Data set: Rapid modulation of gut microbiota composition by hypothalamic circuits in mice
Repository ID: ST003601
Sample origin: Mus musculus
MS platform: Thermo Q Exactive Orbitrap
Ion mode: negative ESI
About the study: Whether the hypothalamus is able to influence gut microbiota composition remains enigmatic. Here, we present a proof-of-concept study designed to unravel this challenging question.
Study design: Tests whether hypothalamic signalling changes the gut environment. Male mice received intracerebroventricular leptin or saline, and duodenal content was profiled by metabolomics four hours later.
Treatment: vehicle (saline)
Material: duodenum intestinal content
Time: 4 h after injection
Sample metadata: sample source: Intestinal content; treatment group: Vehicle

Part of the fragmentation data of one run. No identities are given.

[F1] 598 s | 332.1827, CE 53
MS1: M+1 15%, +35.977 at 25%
74.025  85
91.987  40
91.994  93
139.090  24
143.120  46
169.099  28
324.266  21
332.184  100

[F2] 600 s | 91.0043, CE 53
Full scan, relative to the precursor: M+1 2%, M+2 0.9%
51.480  96
84.715  100

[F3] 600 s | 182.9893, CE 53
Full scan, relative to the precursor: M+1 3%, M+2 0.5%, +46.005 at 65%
68.996  100
112.987  26

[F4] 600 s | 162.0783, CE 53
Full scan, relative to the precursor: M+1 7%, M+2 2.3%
58.586  80
70.510  95
89.945  100
134.585  99

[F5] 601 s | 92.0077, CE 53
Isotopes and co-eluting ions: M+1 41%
62.822  85
66.071  87
75.624  88
83.711  100

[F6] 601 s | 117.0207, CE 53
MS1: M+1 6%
73.030  100
73.899  2
99.010  9
117.021  25

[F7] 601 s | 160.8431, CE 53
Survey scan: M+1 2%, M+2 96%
91.992  8
101.911  7
103.952  7
105.057  7
143.053  8
160.843  100

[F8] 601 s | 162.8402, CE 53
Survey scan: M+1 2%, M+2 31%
51.129  6
54.249  6
91.993  19
162.840  100

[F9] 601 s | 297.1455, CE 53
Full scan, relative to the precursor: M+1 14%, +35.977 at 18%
68.996  65
72.009  24
74.038  22
79.958  47
80.966  25
91.990  67
93.035  34
96.961  70
112.987  35
119.052  35
157.007  22
163.041  87
180.068  100
274.099  24

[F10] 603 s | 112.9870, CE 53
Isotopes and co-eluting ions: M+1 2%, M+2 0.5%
68.996  100
112.987  4

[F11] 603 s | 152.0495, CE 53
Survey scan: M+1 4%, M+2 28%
65.852  66
89.772  67
91.989  100
109.191  62
127.110  70
128.553  66
146.230  83

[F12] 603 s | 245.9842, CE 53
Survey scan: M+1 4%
61.988  100
91.988  2
91.993  3
138.088  2

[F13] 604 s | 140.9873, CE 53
51.254  79
60.731  61
65.768  81
78.874  81
91.993  100
99.974  87
130.682  88

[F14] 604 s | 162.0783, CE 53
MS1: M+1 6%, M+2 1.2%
52.067  16
60.074  16
62.937  21
91.990  100
91.995  24

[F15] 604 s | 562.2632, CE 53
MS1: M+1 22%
66.067  16
73.041  24
77.076  15
91.990  91
104.046  18
115.089  19
127.053  22
128.904  17
182.130  19
469.922  22
562.267  100

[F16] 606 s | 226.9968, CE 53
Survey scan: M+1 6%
59.014  52
71.014  86
83.014  34
87.009  37
93.968  28
99.010  53
112.989  100
173.067  33

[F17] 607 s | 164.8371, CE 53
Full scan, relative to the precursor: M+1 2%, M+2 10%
59.194  8
75.208  8
80.995  11
91.992  23
117.272  11
164.837  100

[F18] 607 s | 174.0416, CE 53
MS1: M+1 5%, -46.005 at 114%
55.026  11
86.025  43
114.021  100
174.042  25

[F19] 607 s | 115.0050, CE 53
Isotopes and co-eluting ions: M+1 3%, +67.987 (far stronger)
71.014  100
77.054  44
82.089  44
91.989  56

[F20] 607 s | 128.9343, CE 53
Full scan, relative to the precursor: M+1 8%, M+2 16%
57.487  13
84.944  100
91.990  40

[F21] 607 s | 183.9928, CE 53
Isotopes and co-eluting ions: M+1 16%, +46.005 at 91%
52.899  9
57.975  11
68.996  100
69.999  63
78.994  10
91.990  14
113.990  24

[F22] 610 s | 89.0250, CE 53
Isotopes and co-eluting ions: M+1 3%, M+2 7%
53.838  1
57.294  1
71.014  5
79.034  2
81.524  2
89.025  100

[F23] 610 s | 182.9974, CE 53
68.996  100
80.966  5
101.026  5
112.987  29

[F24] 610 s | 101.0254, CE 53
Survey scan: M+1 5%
57.034  35
66.048  19
91.990  65
101.025  100

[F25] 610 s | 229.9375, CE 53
68.996  100
69.999  29
86.012  8
91.994  11
97.932  31
112.987  18
183.231  9
217.135  9

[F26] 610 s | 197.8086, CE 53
63.713  56
79.950  56
89.750  56
104.149  60
130.914  56
162.840  100

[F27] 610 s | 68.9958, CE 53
53.414  100
54.139  84
55.004  86
59.605  95
65.670  98

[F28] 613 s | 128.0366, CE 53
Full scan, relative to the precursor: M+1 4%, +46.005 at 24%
56.671  9
56.838  7
57.439  7
60.743  7
66.056  9
84.336  9
91.991  49
128.037  100

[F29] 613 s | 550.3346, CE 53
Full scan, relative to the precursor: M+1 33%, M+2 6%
67.030  13
73.090  11
88.041  75
91.988  12
91.993  23
108.058  14
129.105  17
143.120  13
144.108  13
151.089  41
222.143  14
231.126  17
255.757  14
256.204  16
399.735  15
550.336  100

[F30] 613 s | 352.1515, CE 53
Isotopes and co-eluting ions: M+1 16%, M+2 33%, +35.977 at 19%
73.041  100
74.025  47
91.991  76
100.959  32
243.030  30
352.154  54

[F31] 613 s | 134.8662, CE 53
63.891  7
65.014  25
66.010  9
75.009  12
89.025  19
91.990  12
92.026  56
134.867  100

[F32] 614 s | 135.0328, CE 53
51.961  20
63.091  20
65.015  38
68.965  20
68.971  20
71.052  26
89.025  38
91.988  37
91.993  52
92.026  100
128.950  23
135.033  62

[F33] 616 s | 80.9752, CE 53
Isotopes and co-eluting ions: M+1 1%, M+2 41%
63.734  90
76.801  100

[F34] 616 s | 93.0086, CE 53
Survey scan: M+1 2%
64.007  38
65.015  81
93.010  100

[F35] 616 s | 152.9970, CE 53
78.959  100
91.991  4
152.997  16

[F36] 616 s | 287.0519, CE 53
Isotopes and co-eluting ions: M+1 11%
68.102  12
90.005  11
91.993  29
111.021  100
147.892  12

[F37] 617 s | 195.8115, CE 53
82.064  16
91.991  21
115.019  15
160.843  100
195.810  17

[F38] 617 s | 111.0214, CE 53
53.903  28
58.965  26
91.992  81
111.022  100

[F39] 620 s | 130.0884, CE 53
52.722  27
61.631  25
61.989  46
62.181  24
130.089  100

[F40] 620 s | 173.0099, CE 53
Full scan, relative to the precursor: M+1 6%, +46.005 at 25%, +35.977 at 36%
76.970  25
91.989  21
91.993  33
112.989  42
153.815  19
154.949  100

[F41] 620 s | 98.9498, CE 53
54.925  4
65.972  5
69.003  5
80.931  5
82.955  15
91.991  13
92.014  6
98.950  100

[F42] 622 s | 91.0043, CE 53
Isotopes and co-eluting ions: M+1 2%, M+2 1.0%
50.481  95
83.201  100

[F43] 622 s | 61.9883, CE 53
61.988  100

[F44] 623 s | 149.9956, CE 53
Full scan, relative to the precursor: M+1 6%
86.862  56
91.991  93
147.076  50
149.996  100

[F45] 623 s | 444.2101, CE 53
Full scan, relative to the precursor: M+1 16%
53.058  16
82.031  25
88.041  36
91.990  52
128.037  100
129.105  46
130.953  20
153.073  23
199.074  32
444.210  85

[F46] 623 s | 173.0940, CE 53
53.918  19
73.030  25
76.970  33
91.991  53
116.073  27
129.105  53
154.949  100
167.140  23
173.095  36

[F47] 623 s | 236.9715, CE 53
57.098  37
61.988  68
81.654  35
91.991  100
149.353  40
164.073  39

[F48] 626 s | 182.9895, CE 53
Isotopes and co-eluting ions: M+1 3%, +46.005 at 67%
68.996  100
112.987  25

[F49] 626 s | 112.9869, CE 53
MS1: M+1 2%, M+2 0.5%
68.996  100
112.987  3

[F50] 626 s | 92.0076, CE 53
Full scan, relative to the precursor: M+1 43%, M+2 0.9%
59.408  89
60.356  92
64.917  96
83.171  94
84.233  100
89.134  98

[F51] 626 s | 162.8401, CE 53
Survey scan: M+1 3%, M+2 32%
61.428  4
69.701  5
79.444  4
79.904  5
88.408  5
91.990  6
95.711  5
162.841  100

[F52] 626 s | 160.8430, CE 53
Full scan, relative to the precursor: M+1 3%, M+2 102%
52.595  4
55.161  4
63.819  5
66.725  5
89.496  6
102.950  5
160.843  100

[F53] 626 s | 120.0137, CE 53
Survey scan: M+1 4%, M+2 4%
55.757  68
56.437  85
56.678  68
60.354  56
61.226  74
61.856  72
62.477  74
62.728  71
68.829  68
79.547  82
83.387  70
91.989  97
91.993  100

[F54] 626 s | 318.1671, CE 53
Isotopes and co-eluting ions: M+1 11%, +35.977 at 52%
73.041  45
74.025  40
83.026  28
91.988  40
91.994  56
129.105  44
143.120  45
155.120  31
195.076  31
200.142  31
211.042  26
244.181  27
270.223  27
318.167  100

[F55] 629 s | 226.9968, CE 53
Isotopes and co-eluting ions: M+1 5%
54.053  73
88.976  77
91.993  78
112.990  100
118.098  83
122.860  82
147.957  76

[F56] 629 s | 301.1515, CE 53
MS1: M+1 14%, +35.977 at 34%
88.041  31
91.990  100
102.713  21
250.354  20

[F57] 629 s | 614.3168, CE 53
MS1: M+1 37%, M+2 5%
73.041  33
87.057  43
91.991  52
111.094  20
113.074  55
158.096  26
190.086  25
224.185  25
255.146  27
360.674  27
436.924  27
467.366  27
556.419  26
614.318  100

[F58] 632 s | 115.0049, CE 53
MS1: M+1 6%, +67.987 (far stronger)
57.931  39
71.014  100
79.895  61
91.993  54

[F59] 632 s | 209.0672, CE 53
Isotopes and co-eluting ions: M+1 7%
91.993  100
124.019  69
142.063  63
195.044  60

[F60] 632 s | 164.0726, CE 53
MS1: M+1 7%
54.774  51
90.219  50
91.991  64
147.047  100
155.293  71

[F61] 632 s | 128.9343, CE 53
55.164  19
57.151  18
58.626  16
63.022  18
84.944  100
91.990  47
95.677  20

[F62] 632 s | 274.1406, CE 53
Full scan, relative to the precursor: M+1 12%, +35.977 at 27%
73.041  59
87.872  45
89.988  52
91.994  55
108.851  47
143.120  80
155.120  86
274.140  100

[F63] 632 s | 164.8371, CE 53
58.527  20
60.345  22
70.000  23
75.700  26
75.846  23
77.781  22
88.173  23
91.991  40
164.837  100
